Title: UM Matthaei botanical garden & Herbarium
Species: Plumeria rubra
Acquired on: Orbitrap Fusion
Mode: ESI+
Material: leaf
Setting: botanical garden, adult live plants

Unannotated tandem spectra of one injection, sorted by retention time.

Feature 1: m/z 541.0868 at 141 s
57.999,457 | 82.893,646 | 99.030,507 | 169.970,541 | 194.247,562 | 263.061,626 | 289.038,967 | 307.050,961 | 310.136,600 | 313.036,943 | 315.017,2294 | 331.049,1600 | 333.028,2642 | 337.943,1191 | 337.999,590 | 349.058,590 | 351.038,1338 | 357.028,10000 | 357.071,626 | 375.039,8550 | 393.050,1267

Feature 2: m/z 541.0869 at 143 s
167.104,513 | 245.050,841 | 289.039,918 | 305.069,651 | 313.036,763 | 315.018,1009 | 331.046,1188 | 333.028,2544 | 357.028,10000 | 375.039,5723 | 393.049,1074 | 422.071,718 | 465.845,575

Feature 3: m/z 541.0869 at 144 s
158.006,679 | 289.038,1047 | 313.039,1683 | 315.018,1890 | 331.048,1036 | 333.028,2678 | 337.917,1268 | 337.952,1119 | 354.682,870 | 357.028,10000 | 375.038,8330 | 393.050,1114 | 447.853,671 | 455.926,674

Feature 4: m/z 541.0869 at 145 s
58.079,451 | 203.119,558 | 242.876,676 | 289.038,1046 | 313.039,821 | 315.017,1608 | 331.050,2046 | 333.027,2925 | 337.922,1111 | 337.956,1066 | 339.005,602 | 357.028,10000 | 375.038,8398 | 393.049,988

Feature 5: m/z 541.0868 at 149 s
56.912,569 | 215.910,696 | 289.042,906 | 295.343,966 | 313.037,1158 | 315.019,1536 | 331.050,1494 | 333.029,1459 | 337.921,1595 | 337.958,847 | 351.038,930 | 357.028,10000 | 375.039,6382

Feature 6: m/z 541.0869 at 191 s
61.953,522 | 139.950,580 | 289.038,1132 | 307.049,737 | 313.039,1300 | 315.019,1747 | 331.049,1167 | 333.030,931 | 337.968,1311 | 357.028,10000 | 375.038,8232 | 393.049,977 | 538.697,829

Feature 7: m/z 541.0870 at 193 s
68.976,249 | 85.994,290 | 180.937,272 | 245.048,392 | 271.027,526 | 279.184,271 | 289.038,592 | 297.006,376 | 307.049,1072 | 313.038,758 | 315.018,1461 | 331.048,1011 | 333.030,1378 | 335.040,350 | 337.953,559 | 351.038,737 | 357.028,10000 | 375.038,6870 | 375.085,492 | 393.048,1099

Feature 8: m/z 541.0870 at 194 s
100.083,183 | 168.877,188 | 219.018,252 | 237.028,331 | 245.048,475 | 271.028,244 | 276.885,187 | 289.038,1069 | 297.007,344 | 303.052,249 | 307.049,656 | 313.039,979 | 315.017,1615 | 316.695,199 | 331.048,1587 | 333.028,1920 | 335.043,311 | 337.961,311 | 339.022,217 | 349.059,800 | 351.039,839 | 357.028,10000 | 375.038,7271 | 393.050,1085 | 399.282,197 | 485.279,194 | 495.083,234

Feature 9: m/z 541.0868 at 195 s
98.976,173 | 237.029,325 | 245.048,341 | 263.060,215 | 271.027,267 | 285.043,298 | 287.059,285 | 289.038,804 | 307.048,481 | 307.219,162 | 313.038,1010 | 315.017,1274 | 317.034,272 | 325.058,259 | 331.049,1697 | 333.028,2129 | 349.060,656 | 351.038,557 | 357.028,10000 | 375.038,7046 | 375.085,313 | 393.051,1086 | 410.887,156 | 417.091,206 | 433.079,175

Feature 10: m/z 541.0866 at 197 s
59.010,131 | 64.954,133 | 76.085,158 | 100.994,158 | 237.029,233 | 245.049,436 | 263.059,348 | 271.028,377 | 285.045,244 | 287.061,206 | 289.038,868 | 303.055,472 | 307.048,698 | 309.976,171 | 313.038,1312 | 315.018,1996 | 317.033,203 | 331.049,2173 | 333.028,2455 | 349.059,576 | 351.040,817 | 357.028,10000 | 375.039,7642 | 393.050,1294 | 417.046,228 | 513.093,230

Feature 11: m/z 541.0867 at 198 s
97.980,1299 | 274.221,1434 | 331.048,2283 | 357.029,10000 | 375.039,8958 | 393.048,2856 | 470.238,1519

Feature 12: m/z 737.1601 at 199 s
75.932,595 | 145.096,556 | 160.928,560 | 161.013,1159 | 182.076,558 | 201.008,754 | 217.913,551 | 219.017,5024 | 237.028,5923 | 256.243,576 | 257.034,887 | 281.034,760 | 317.034,1099 | 363.060,2399 | 365.055,6606 | 383.065,10000 | 401.076,1786 | 411.060,5688 | 429.072,2019 | 529.101,7876 | 547.112,1421 | 608.437,620 | 691.150,3782

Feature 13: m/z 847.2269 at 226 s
81.049,250 | 167.211,306 | 203.053,4314 | 251.068,3870 | 295.058,10000 | 313.068,4077 | 377.084,9893 | 402.856,342 | 449.143,339 | 491.190,359 | 493.133,7363 | 826.025,319

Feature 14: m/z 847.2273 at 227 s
76.063,414 | 177.090,519 | 203.053,4922 | 251.068,3599 | 285.328,553 | 295.058,9175 | 313.068,4207 | 377.084,10000 | 493.132,8135

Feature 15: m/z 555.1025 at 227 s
82.868,290 | 98.976,607 | 99.988,334 | 116.986,455 | 225.802,348 | 303.054,802 | 327.055,1779 | 329.033,3188 | 331.050,575 | 338.312,376 | 345.063,2333 | 347.044,3601 | 357.027,419 | 371.044,8213 | 389.054,10000 | 407.064,1613

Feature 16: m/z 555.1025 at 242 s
64.036,204 | 65.972,267 | 98.976,260 | 116.986,439 | 133.871,240 | 166.023,317 | 285.045,373 | 303.054,616 | 311.022,398 | 321.066,536 | 327.055,1702 | 329.034,3381 | 331.047,536 | 337.894,339 | 337.929,374 | 345.065,2625 | 347.045,2793 | 349.059,359 | 365.053,454 | 371.044,8359 | 389.054,10000 | 407.065,1903 | 431.060,338

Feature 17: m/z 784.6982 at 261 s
119.049,240 | 120.052,106 | 127.039,103 | 147.044,10000 | 148.047,3691 | 149.050,892 | 165.055,200 | 213.055,182 | 215.071,105 | 231.064,225 | 232.069,118 | 259.060,2235 | 260.063,520 | 277.070,205 | 278.075,211 | 279.078,127 | 291.086,299 | 292.092,185 | 293.093,173 | 309.097,1006 | 310.100,696 | 311.102,632 | 357.030,104 | 375.041,115 | 383.065,102 | 417.051,115 | 472.154,104 | 473.157,165 | 477.071,150 | 495.085,117 | 597.131,157 | 623.111,157 | 641.120,437 | 642.123,250

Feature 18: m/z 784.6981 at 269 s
119.049,298 | 127.039,201 | 145.050,124 | 147.044,10000 | 148.047,3679 | 149.050,895 | 165.055,206 | 213.055,222 | 215.070,200 | 231.065,206 | 259.060,3926 | 260.063,623 | 277.071,292 | 278.074,159 | 289.038,239 | 291.086,285 | 292.089,252 | 293.094,133 | 307.051,132 | 309.097,984 | 310.100,718 | 311.102,452 | 331.050,134 | 357.028,224 | 375.040,155 | 417.060,122 | 433.083,144 | 461.053,168 | 477.072,253 | 495.088,124 | 579.122,153 | 597.126,318 | 623.108,306 | 624.114,112 | 641.118,819 | 642.121,325

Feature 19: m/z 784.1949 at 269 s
119.049,270 | 127.039,166 | 147.044,10000 | 148.047,3530 | 149.049,861 | 165.055,203 | 213.054,179 | 215.071,140 | 231.065,229 | 232.068,131 | 241.049,125 | 259.060,2761 | 260.063,242 | 277.071,283 | 278.074,161 | 289.038,170 | 291.086,306 | 292.090,250 | 293.093,118 | 309.097,1057 | 310.100,704 | 311.102,485 | 331.051,103 | 357.027,166 | 375.041,122 | 383.063,143 | 433.081,162 | 473.159,116 | 477.072,207 | 479.068,114 | 495.083,143 | 597.128,266 | 623.107,244 | 641.117,713

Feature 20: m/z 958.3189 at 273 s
119.049,110 | 147.044,10000 | 165.054,213 | 231.065,735 | 249.076,129 | 263.091,139 | 273.077,193 | 291.086,1141 | 309.097,1556 | 471.152,101

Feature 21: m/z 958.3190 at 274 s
119.049,118 | 147.044,10000 | 165.054,178 | 231.065,600 | 249.076,108 | 263.091,157 | 273.076,208 | 291.086,1134 | 309.097,1425 | 471.147,136

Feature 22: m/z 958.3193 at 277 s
119.049,125 | 127.039,158 | 147.044,10000 | 165.055,273 | 231.065,625 | 249.076,155 | 263.093,162 | 273.076,314 | 291.086,1255 | 291.117,106 | 309.097,1440

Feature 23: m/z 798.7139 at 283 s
119.049,306 | 127.039,176 | 147.044,10000 | 148.047,3633 | 149.050,809 | 165.055,207 | 213.056,175 | 227.071,216 | 229.086,224 | 231.065,670 | 232.068,330 | 233.072,145 | 241.051,162 | 273.076,4619 | 274.079,912 | 291.086,716 | 292.090,518 | 293.092,300 | 309.097,962 | 310.100,762 | 311.102,554 | 329.033,207 | 347.044,403 | 365.058,156 | 371.044,215 | 383.064,198 | 389.055,378 | 431.068,138 | 491.091,147 | 493.082,246 | 511.087,168 | 611.143,232 | 637.121,390 | 638.132,148 | 655.133,1011 | 656.137,365

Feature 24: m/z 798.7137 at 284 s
119.049,351 | 127.039,177 | 145.050,117 | 147.044,10000 | 148.047,3726 | 149.050,813 | 165.055,164 | 227.071,199 | 229.087,152 | 231.065,535 | 232.069,370 | 233.072,172 | 249.077,133 | 273.076,3982 | 274.079,765 | 291.086,809 | 292.091,482 | 293.092,313 | 309.097,868 | 310.100,653 | 311.102,511 | 329.035,123 | 347.043,235 | 365.057,152 | 383.068,121 | 389.053,237 | 425.077,138 | 431.067,133 | 473.161,111 | 491.089,153 | 493.085,190 | 511.096,129 | 611.144,211 | 637.124,318 | 655.133,894 | 656.135,362

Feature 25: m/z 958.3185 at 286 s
119.049,139 | 147.044,10000 | 165.055,181 | 231.065,658 | 249.076,136 | 263.092,120 | 273.076,238 | 291.086,1041 | 309.097,1094

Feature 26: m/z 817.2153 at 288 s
163.039,170 | 203.053,1317 | 229.085,132 | 237.052,104 | 251.068,5684 | 263.030,104 | 269.077,352 | 273.076,1936 | 281.042,378 | 285.074,102 | 295.058,10000 | 313.068,669 | 365.083,1841 | 431.132,157 | 453.801,106 | 475.118,229 | 637.151,798 | 655.163,847 | 746.937,106 | 817.216,4443

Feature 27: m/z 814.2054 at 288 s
127.039,127 | 135.044,138 | 145.028,145 | 163.039,10000 | 164.042,3511 | 165.044,1180 | 185.060,117 | 227.070,201 | 229.086,164 | 231.065,880 | 232.068,428 | 233.070,176 | 241.050,138 | 249.077,182 | 263.091,173 | 273.076,3928 | 274.079,288 | 291.086,787 | 292.089,432 | 293.092,274 | 307.081,275 | 308.085,197 | 309.087,129 | 325.092,640 | 326.095,533 | 327.097,415 | 347.043,311 | 381.050,140 | 389.054,130 | 399.060,453 | 491.079,205 | 509.077,294 | 527.086,286 | 639.102,149 | 653.117,233 | 671.126,524

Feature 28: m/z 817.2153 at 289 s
163.039,235 | 203.053,1233 | 227.070,123 | 237.053,145 | 251.068,5815 | 269.078,441 | 273.076,2124 | 273.104,110 | 281.043,336 | 295.058,10000 | 309.279,102 | 313.069,591 | 365.080,1613 | 431.130,193 | 475.121,341 | 637.151,938 | 655.164,854 | 817.216,4316

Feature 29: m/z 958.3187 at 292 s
119.049,122 | 147.044,10000 | 165.054,251 | 203.070,108 | 231.065,1021 | 249.075,181 | 259.060,100 | 263.091,168 | 273.076,299 | 291.086,1436 | 309.097,1224 | 471.150,131

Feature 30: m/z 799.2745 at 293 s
119.049,266 | 120.053,111 | 127.039,112 | 147.044,10000 | 148.047,5464 | 149.050,1573 | 150.052,324 | 165.055,209 | 231.065,604 | 232.069,503 | 233.073,206 | 234.074,122 | 241.049,106 | 249.076,165 | 250.079,107 | 260.064,103 | 264.094,103 | 273.076,1515 | 273.104,104 | 274.079,573 | 275.082,137 | 291.086,732 | 292.090,685 | 293.092,523 | 294.097,169 | 309.097,753 | 310.100,800 | 311.102,558 | 312.106,297 | 347.044,108 | 389.055,123 | 474.161,108 | 655.130,355 | 656.136,251 | 747.116,101 | 799.277,279

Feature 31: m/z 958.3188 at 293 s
119.049,112 | 147.044,10000 | 165.055,245 | 203.070,135 | 231.065,1085 | 249.075,223 | 263.092,159 | 273.075,269 | 291.086,1451 | 309.097,1204

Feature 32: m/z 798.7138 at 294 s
119.049,329 | 127.039,177 | 147.044,10000 | 148.047,3604 | 149.050,895 | 165.055,163 | 227.070,284 | 229.086,225 | 231.065,596 | 232.068,328 | 233.071,154 | 241.049,156 | 273.076,5352 | 274.079,1069 | 291.086,775 | 292.089,469 | 293.091,328 | 309.097,966 | 310.100,735 | 311.102,492 | 329.034,272 | 347.043,489 | 365.055,243 | 371.043,217 | 383.064,236 | 389.055,347 | 425.073,147 | 431.064,188 | 449.089,148 | 491.086,246 | 493.079,267 | 511.092,169 | 611.143,295 | 637.125,427 | 655.133,1145 | 656.138,459

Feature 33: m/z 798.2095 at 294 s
119.049,268 | 127.039,185 | 145.049,126 | 147.044,10000 | 148.047,3589 | 149.050,826 | 165.055,164 | 227.070,141 | 229.086,156 | 231.065,676 | 232.069,333 | 233.071,137 | 249.077,128 | 263.093,109 | 273.076,3586 | 274.079,273 | 291.086,759 | 292.090,538 | 293.092,344 | 301.056,131 | 309.097,960 | 310.100,786 | 311.103,520 | 347.043,229 | 365.056,121 | 371.045,161 | 383.066,161 | 389.055,287 | 425.079,111 | 491.087,166 | 493.080,166 | 511.095,124 | 545.135,115 | 611.143,232 | 637.123,284 | 655.133,832

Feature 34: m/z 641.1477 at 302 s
61.031,272 | 81.982,263 | 180.019,403 | 182.868,344 | 203.053,1322 | 235.834,338 | 237.052,4504 | 243.750,324 | 255.063,723 | 259.059,979 | 279.079,330 | 281.042,10000 | 461.086,3037 | 634.678,372 | 641.147,5254

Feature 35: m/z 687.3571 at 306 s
71.996,266 | 74.045,298 | 337.952,323 | 507.293,1144 | 509.308,3962 | 521.231,477 | 552.106,331 | 652.671,461 | 687.355,10000

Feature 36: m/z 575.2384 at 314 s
179.805,205 | 182.956,186 | 337.967,311 | 347.094,1004 | 367.179,10000 | 381.192,288 | 385.189,2645 | 408.206,347 | 409.190,657 | 418.277,233 | 510.935,219 | 529.235,239

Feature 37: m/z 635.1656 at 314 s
219.018,1244 | 237.028,2148 | 413.088,823 | 427.106,1411 | 430.093,547 | 445.117,10000 | 463.127,984 | 523.121,542 | 525.387,490 | 529.139,601 | 589.158,3896

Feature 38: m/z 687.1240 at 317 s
78.871,247 | 160.852,257 | 171.082,396 | 186.084,281 | 196.187,261 | 221.012,316 | 239.022,1375 | 245.050,596 | 257.033,797 | 263.060,614 | 271.027,598 | 281.033,503 | 289.038,2952 | 307.048,1876 | 315.017,295 | 333.028,875 | 351.038,302 | 357.027,804 | 357.120,298 | 365.053,315 | 375.038,844 | 383.065,465 | 391.087,419 | 409.101,460 | 417.062,605 | 435.076,1693 | 453.085,930 | 461.057,424 | 479.065,10000 | 497.073,1099 | 521.075,396 | 641.116,770

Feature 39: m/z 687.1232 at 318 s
98.954,434 | 207.101,442 | 239.023,2020 | 245.049,646 | 257.033,1114 | 263.058,765 | 271.028,784 | 281.034,1224 | 289.039,4524 | 291.029,473 | 307.049,1702 | 315.017,782 | 331.048,905 | 333.028,1115 | 351.038,1267 | 357.028,1192 | 363.090,1383 | 365.104,688 | 375.039,899 | 417.065,2030 | 435.075,1888 | 453.086,1011 | 461.054,1722 | 479.065,10000 | 497.075,1764 | 582.505,497

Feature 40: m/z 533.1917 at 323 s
83.922,217 | 85.029,375 | 97.029,217 | 114.890,211 | 145.049,336 | 165.127,286 | 191.143,773 | 201.007,902 | 219.017,1069 | 231.017,1259 | 249.004,444 | 249.028,4604 | 267.039,1727 | 277.024,739 | 291.039,10000 | 304.879,227 | 309.048,1100 | 310.945,249 | 337.047,477 | 355.143,1039 | 367.142,2878 | 373.154,448 | 397.064,308 | 487.185,9487
